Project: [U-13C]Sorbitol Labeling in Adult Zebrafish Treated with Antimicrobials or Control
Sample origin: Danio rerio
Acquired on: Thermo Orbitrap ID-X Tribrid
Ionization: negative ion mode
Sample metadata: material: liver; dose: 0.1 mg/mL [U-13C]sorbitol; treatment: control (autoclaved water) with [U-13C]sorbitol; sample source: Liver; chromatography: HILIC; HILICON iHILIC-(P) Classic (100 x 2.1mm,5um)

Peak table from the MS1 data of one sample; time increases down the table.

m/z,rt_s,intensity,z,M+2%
73.030,415,3.6e4,-,-
156.998,416,3.8e3,-,-
233.154,416,3.4e3,-,-
182.989,417,9.1e4,-,-
217.003,417,4.5e4,-,-
156.991,417,1.7e4,-,-
80.917,418,2.0e4,-,-
99.009,418,3.5e3,-,-
119.037,419,1.5e4,-,-
141.020,419,1.1e4,-,-
141.020,419,1.1e4,-,-
131.037,419,5.1e3,-,-
109.040,419,3.3e3,-,-
141.020,419,8.1e3,-,-
182.989,420,9.1e4,-,-
114.936,421,2.5e4,-,-
78.919,421,9.8e3,-,-
92.928,422,1.2e4,-,-
121.944,422,5.1e3,-,-
147.030,422,4.8e3,-,-
119.947,422,2.6e4,-,-
260.980,422,5.4e3,-,-
116.935,422,4.8e3,-,-
75.009,422,3.8e3,-,-
87.045,423,2.4e4,-,-
71.014,423,2.1e4,-,-
103.003,423,4.5e3,-,-
243.011,423,3.4e3,-,-
258.982,423,5.7e3,-,-
136.863,423,3.7e3,-,-
215.026,424,4.8e3,-,-
258.984,424,4.0e3,-,-
173.424,424,3.2e3,-,-
293.178,425,3.5e3,-,-
217.035,425,7.2e3,-,-
132.038,426,1.1e4,1,-
131.038,426,7.2e3,-,-
120.040,426,3.6e3,-,-
94.981,426,6.3e3,-,-
215.027,427,1.3e4,-,-
179.060,427,9.0e3,-,-
179.052,427,5.7e3,-,-
181.060,427,4.9e3,-,-
217.024,427,4.8e3,-,-
152.884,427,3.8e3,-,-
181.070,427,3.7e3,-,-
180.067,428,9.0e4,1,-
71.014,428,7.4e4,1,-
149.047,428,4.2e3,-,-
180.060,429,4.1e4,1,3
179.061,429,9.8e3,-,-
85.029,429,7.5e3,-,-
359.120,429,6.1e3,-,-
162.049,429,4.9e3,1,-
83.025,429,3.7e3,-,-
125.901,429,3.1e3,-,-
87.009,429,2.3e4,-,-
215.024,429,3.6e3,-,-
71.014,430,8.5e4,1,-
179.061,430,9.3e3,-,-
99.009,430,3.1e3,-,-
173.423,430,3.1e3,-,-
114.936,431,2.1e4,-,-
240.080,431,1.0e4,1,-
217.037,431,5.9e3,-,-
118.993,431,5.4e3,-,-
272.991,431,3.3e3,-,-
120.039,431,5.0e3,-,-
144.038,431,4.5e3,-,-
214.065,432,9.2e3,1,7
115.051,432,4.5e3,-,-
136.893,432,3.6e3,-,-
112.052,432,3.2e3,-,-
215.027,432,1.1e4,-,-
217.024,433,4.0e3,-,-
214.067,434,4.7e3,-,-
88.040,434,2.3e4,-,-
96.970,435,2.7e4,-,-
119.037,435,1.0e4,-,-
228.995,435,1.0e4,-,-
217.036,435,8.5e3,-,-
217.024,435,4.1e3,-,-
283.266,435,3.4e3,-,-
114.936,435,2.7e4,-,-
116.935,435,3.9e3,-,-
136.863,436,3.6e3,-,-
88.041,437,8.1e4,-,-
180.059,439,1.8e4,-,-
94.981,439,5.2e3,-,-
99.009,439,4.1e3,-,-
179.052,439,4.1e3,-,-
119.033,439,3.8e3,-,-
146.966,440,8.6e3,-,-
138.023,440,3.1e3,-,-
88.041,440,1.1e5,1,-
134.865,440,7.7e3,-,-
215.028,440,7.1e3,-,-
293.178,440,3.8e3,-,-
92.928,442,8.5e4,-,-
217.037,442,5.3e3,-,-
150.886,442,4.4e3,-,-
96.922,442,3.6e3,-,-
94.925,442,4.9e4,-,-
71.014,442,2.8e4,-,-
136.863,442,4.3e3,-,-
99.009,443,6.1e3,-,-
195.812,443,5.8e3,-,-
88.004,443,3.1e3,-,-
146.867,443,3.5e3,-,-
175.072,444,8.1e3,-,-
208.987,444,7.0e3,-,-
112.052,444,5.3e3,-,-
248.975,444,3.9e3,-,-
128.036,444,3.4e3,-,-
125.901,445,3.8e3,-,-
144.870,445,3.6e3,-,-
208.986,446,9.1e3,-,-
135.895,446,7.2e3,-,-
141.021,446,4.5e3,-,-
116.973,446,4.5e3,-,-
210.983,446,3.4e3,-,-
96.970,446,8.3e4,-,-
136.892,446,3.7e4,1,-
195.811,446,1.3e4,-,-
99.009,446,7.1e3,-,-
217.024,446,5.7e3,-,-
213.017,446,4.0e3,-,-
199.806,446,3.5e3,-,-
132.066,446,3.2e3,-,-
197.808,447,1.5e4,-,-
129.019,447,9.1e3,-,-
197.809,447,7.2e3,-,-
221.066,447,4.3e3,-,-
145.062,447,3.7e3,-,-
170.833,447,3.4e3,-,-
135.030,448,7.6e4,-,-
149.046,448,3.6e4,1,-
142.998,448,1.3e4,-,-
99.009,448,7.8e3,-,-
174.012,449,1.1e4,1,-
217.024,449,5.7e3,-,-
180.061,449,5.4e3,-,-
228.001,449,3.9e3,-,-
226.012,449,3.1e3,-,-
215.027,449,1.7e4,-,-
130.957,449,6.7e3,-,-
70.946,449,4.3e3,-,-
116.004,450,4.3e3,-,-
187.061,451,9.4e3,-,-
136.863,451,4.2e3,-,-
125.900,451,1.0e5,-,-
195.088,451,6.6e3,-,-
75.009,451,4.0e3,-,-
114.936,452,3.0e4,-,-
127.897,452,1.2e4,-,-
186.088,452,1.2e4,1,-
192.958,452,3.9e3,-,-
136.863,452,3.6e3,-,-
116.972,453,9.4e3,-,-
117.020,453,4.8e3,-,-
195.090,453,3.7e3,-,-
99.009,454,4.4e3,-,-
143.071,454,4.2e3,-,-
72.943,454,3.5e3,-,-
120.038,454,1.3e4,-,-
179.060,454,6.2e3,-,-
179.052,454,4.5e3,-,-
163.025,454,4.0e3,-,-
246.057,454,3.2e3,-,-
116.935,455,5.5e3,-,-
145.014,455,5.0e3,-,-
187.062,455,3.9e3,1,-
173.093,455,9.2e3,1,-
283.266,455,3.9e3,-,-
310.097,456,7.5e3,-,-
179.051,456,6.0e3,-,-
173.094,456,4.1e3,-,-
125.025,457,3.3e3,-,-
217.024,457,5.5e3,-,-
218.042,457,3.8e3,-,-
179.050,458,4.8e3,-,-
157.125,458,4.1e3,-,-
71.014,458,8.7e4,1,-
217.005,458,8.6e3,-,-
162.840,458,3.5e3,-,-
87.009,459,2.5e4,-,-
160.842,459,7.3e3,-,-
149.047,459,3.6e3,-,-
71.014,460,9.3e4,1,-
85.029,460,7.6e3,-,-
162.839,460,6.8e3,-,-
144.038,460,4.5e3,-,-
215.041,461,1.6e4,-,-
217.036,461,7.4e3,-,-
240.082,461,5.7e3,-,-
125.024,461,4.3e3,-,-
162.049,462,4.7e3,-,-
99.009,462,3.9e3,-,-
125.901,462,3.4e3,-,-
195.811,463,1.2e4,-,-
199.805,463,7.8e3,-,-
197.808,463,1.8e4,-,-
179.063,463,6.7e3,-,-
153.868,463,3.5e3,-,-
96.970,464,9.0e4,-,-
195.812,464,6.7e3,-,-
112.052,464,4.3e3,-,-
217.038,464,3.6e3,-,-
98.967,465,1.6e4,-,-
167.836,465,6.5e3,-,-
101.025,465,1.0e5,-,-
209.949,465,5.5e3,-,-
142.021,465,4.0e3,-,-
182.930,465,3.8e3,-,-
199.806,465,3.8e3,-,-
85.030,465,3.2e3,-,-
171.832,465,3.1e3,-,-
129.019,466,2.0e4,1,-
191.019,466,1.1e4,-,-
132.030,466,5.1e3,-,-
169.835,466,5.0e3,-,-
173.056,466,4.7e3,-,-
169.834,466,4.5e3,-,-
215.043,466,3.9e3,-,-
226.012,466,3.3e3,-,-
99.009,466,6.4e3,-,-
156.998,467,3.2e3,-,-
111.009,467,3.2e3,-,-
96.970,468,7.2e4,-,-
228.001,468,3.1e3,-,-
242.052,468,6.3e4,-,-
150.886,468,3.3e3,-,-
170.833,468,3.3e3,-,-
88.040,469,6.5e4,-,-
73.030,469,2.3e4,-,-
119.947,469,2.2e4,-,-
142.020,469,1.7e4,-,-
83.025,469,1.2e4,-,-
116.973,469,4.7e3,-,-
136.863,469,4.6e3,-,-
87.003,469,3.6e3,-,-
217.003,469,3.5e4,1,-
132.868,469,2.1e4,-,-
213.017,469,5.5e3,-,-
68.996,470,3.0e4,-,-
129.056,470,4.8e3,-,-
121.944,470,4.4e3,-,-
99.020,470,3.8e3,-,-
146.966,471,7.7e4,-,-
254.015,471,3.4e4,-,-
168.078,471,1.5e4,1,-
156.991,471,1.4e4,-,-
144.066,471,4.6e3,-,-
130.051,471,3.5e4,1,-
165.042,471,3.5e3,-,-
201.027,472,3.3e3,-,-
168.036,472,3.9e3,-,-
135.030,473,3.1e4,-,-
141.020,473,1.2e4,-,-
141.019,473,1.2e4,-,-
166.039,473,9.7e3,-,-
297.109,473,6.9e3,-,-
188.021,473,5.7e3,-,-
310.126,473,5.1e3,-,-
103.040,474,3.1e4,-,-
188.022,474,3.1e3,-,-
129.020,475,3.2e3,-,-
131.059,475,6.1e3,-,-
261.132,477,1.2e4,1,-
212.065,477,1.0e4,-,-
392.202,477,4.0e3,1,-
166.040,477,3.4e3,-,-
117.019,478,1.1e4,-,-
174.958,478,7.4e3,-,-
212.067,478,5.3e3,-,-
112.052,479,2.1e4,-,-
283.114,480,7.6e3,1,-
125.900,481,4.7e4,-,-
147.030,482,1.4e4,-,-
170.043,482,3.1e3,-,-
89.025,483,1.0e5,-,-
146.966,483,4.3e4,-,-
94.981,483,2.9e4,-,-
128.036,483,6.0e3,-,-
254.016,484,3.4e4,1,-
236.005,484,6.3e3,-,-
196.074,484,3.7e3,-,-
89.025,485,1.0e5,-,-
112.052,485,4.7e3,1,-
75.009,486,1.3e4,-,-
253.093,486,3.1e3,-,-
317.120,487,1.2e4,1,-
119.037,487,1.0e4,-,-
156.992,487,4.8e3,-,-
319.091,487,4.4e3,-,-
74.025,488,1.0e5,1,-
339.093,488,6.3e3,1,-
156.998,488,3.6e3,-,-
89.025,489,9.3e4,-,-
242.080,489,2.9e4,-,-
116.934,489,8.6e3,-,-
116.072,489,6.8e3,-,-
292.072,489,5.0e3,-,-
136.863,489,4.3e3,-,-
149.944,489,4.0e3,-,-
165.042,489,3.2e3,-,-
375.154,489,6.1e3,1,-
167.021,489,5.8e3,-,-
135.034,489,4.5e3,-,-
259.091,489,3.5e3,-,-
200.056,489,3.2e3,-,-
101.025,490,4.4e3,-,-
125.900,491,7.8e4,-,-
119.054,491,4.6e4,1,-
455.098,491,4.9e3,-,-
200.054,491,7.3e3,-,-
203.030,491,4.0e3,-,-
114.936,492,2.7e4,-,-
203.051,492,1.5e4,-,-
118.054,492,8.0e3,-,-
145.014,492,6.9e3,-,-
319.093,492,3.7e3,-,-
95.014,492,3.1e3,-,-
155.035,494,5.2e3,-,-
344.096,494,3.6e3,-,-
460.159,494,3.5e3,-,-
261.016,494,3.2e3,-,-
147.946,494,9.0e3,-,-
203.065,494,7.6e3,-,-
117.020,494,3.8e3,-,-
203.070,494,3.6e3,-,-
203.045,494,3.5e3,-,-
255.234,495,8.8e3,-,-
395.083,495,6.8e3,1,-
113.024,495,5.5e3,-,-
261.014,495,4.2e3,-,-
145.050,495,4.0e3,-,-
266.052,495,1.0e5,1,1
171.030,495,4.9e4,1,-
174.957,495,2.7e4,-,-
288.034,495,1.4e4,1,-
185.045,495,8.1e3,1,-
407.119,495,8.0e3,1,-
280.033,495,3.3e3,-,-
162.982,496,2.4e4,-,-
285.059,496,6.2e3,1,-
371.084,496,5.4e3,-,-
429.102,496,5.4e3,1,-
146.967,496,5.1e3,-,-
317.049,496,4.4e3,-,-
156.992,496,4.3e3,-,-
153.019,496,4.0e3,-,-
185.047,496,3.4e3,1,-
127.040,497,5.9e3,-,-
280.031,497,4.7e3,-,-
96.970,497,4.0e3,-,-
113.025,497,3.6e3,-,-
108.013,497,8.3e4,1,2
230.016,497,6.0e3,-,-
335.049,497,4.6e3,1,-
298.041,497,3.1e3,-,-
203.061,498,4.0e4,1,39
203.062,498,3.8e4,1,40
119.037,498,1.0e4,-,-
119.038,498,5.1e3,-,-
185.011,498,4.8e3,1,-
97.029,498,4.1e3,-,-
204.065,498,3.2e3,-,-
414.109,498,3.1e3,-,-
120.038,498,7.2e3,-,-
350.053,498,6.4e3,-,-
208.985,498,5.8e3,-,-
85.029,498,3.5e3,-,-
251.054,498,3.3e3,-,-
126.003,499,7.5e4,-,-
415.106,499,1.1e4,-,-
271.006,499,1.0e4,-,-
185.009,499,8.7e3,1,14
94.981,499,5.8e3,-,-
232.046,499,5.5e3,1,-
217.035,499,3.4e3,-,-
292.035,500,6.2e3,-,-
383.114,500,5.7e3,1,-
116.072,500,4.7e3,-,-
157.125,500,4.0e3,-,-
175.024,500,3.7e3,-,-
114.937,501,1.0e4,-,-
328.071,501,9.7e3,1,-
103.041,501,5.0e3,-,-
125.900,502,2.1e4,-,-
206.010,502,1.1e4,-,-
204.061,503,8.5e3,-,-
132.066,503,3.1e3,-,-
127.006,504,6.8e3,-,-
249.012,504,6.8e3,-,-
131.035,504,5.2e3,-,-
249.015,505,1.2e4,-,-
123.964,505,1.6e4,-,-
126.005,505,1.2e4,-,-
81.953,505,1.1e4,-,-
